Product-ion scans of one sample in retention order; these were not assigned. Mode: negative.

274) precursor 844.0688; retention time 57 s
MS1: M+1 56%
60.9845|100 367.1741|51 584.5259|51 238.9080|48

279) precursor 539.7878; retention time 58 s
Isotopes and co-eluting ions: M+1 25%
215.1014|100 146.9375|43 60.8987|29 174.8781|27 118.9422|26 102.9480|25 60.0771|17 429.0810|16
136.9962|15 97.1302|15 153.0751|14

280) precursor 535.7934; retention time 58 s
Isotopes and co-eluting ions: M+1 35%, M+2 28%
215.4887|100 329.7878|51 215.5135|45 60.8377|37 55.2486|24 87.1103|24 354.0815|24 75.1316|23
282.5221|22 122.7996|22 57.2309|19 79.7781|19 169.6877|19

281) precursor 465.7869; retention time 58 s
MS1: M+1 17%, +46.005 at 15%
208.0531|100 121.0239|85 239.8078|81 56.0076|71

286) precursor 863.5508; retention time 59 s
213.0134|100 60.9894|94 60.9865|61 90.0914|59 151.0769|57 512.7418|57 70.8913|57 67.0030|54
301.8445|53

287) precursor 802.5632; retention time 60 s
215.5897|100 60.8278|27 60.8248|24 345.2063|19 208.5238|18 66.9850|18 171.9648|18 147.2173|17
166.3203|17 95.4953|16

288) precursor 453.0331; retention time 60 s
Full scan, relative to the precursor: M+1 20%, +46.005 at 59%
453.0343|100 213.0143|39 143.0108|15 97.9880|8

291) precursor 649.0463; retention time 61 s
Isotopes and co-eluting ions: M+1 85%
649.0435|100 217.0364|53 293.8156|16 90.1220|15 84.0373|15 476.8302|14 294.1616|14 151.0831|13
279.1530|13

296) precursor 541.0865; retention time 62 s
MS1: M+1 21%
497.0949|100 217.1562|63 213.0143|63 217.1348|24 310.7876|20 363.3641|20 410.3949|20 60.0617|17

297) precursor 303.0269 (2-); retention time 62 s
257.0217|100 282.9796|25 217.1509|20 60.9872|19 235.6118|16 69.9859|15 106.8485|15 185.2160|14
71.6569|13

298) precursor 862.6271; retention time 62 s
218.9419|100 213.0136|72 309.6647|66 218.9212|65 86.8650|46

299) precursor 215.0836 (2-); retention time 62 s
122.8933|100 186.8973|84 125.8719|64 194.9868|58 60.8644|35 157.8619|28 166.9916|23 195.0055|21
227.6762|19 58.9629|18 133.7480|18 169.9613|17 112.9839|16 133.0746|16

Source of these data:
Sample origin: Mus musculus
MS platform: Thermo Q Exactive HF-X Orbitrap
Material: liver
Method: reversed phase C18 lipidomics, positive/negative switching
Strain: C57BL/6J
Genotype: wild type
Extract: water/methanol/MTBE liquid-liquid partition
Sample: experimental factor(s): p53 +/+
Study: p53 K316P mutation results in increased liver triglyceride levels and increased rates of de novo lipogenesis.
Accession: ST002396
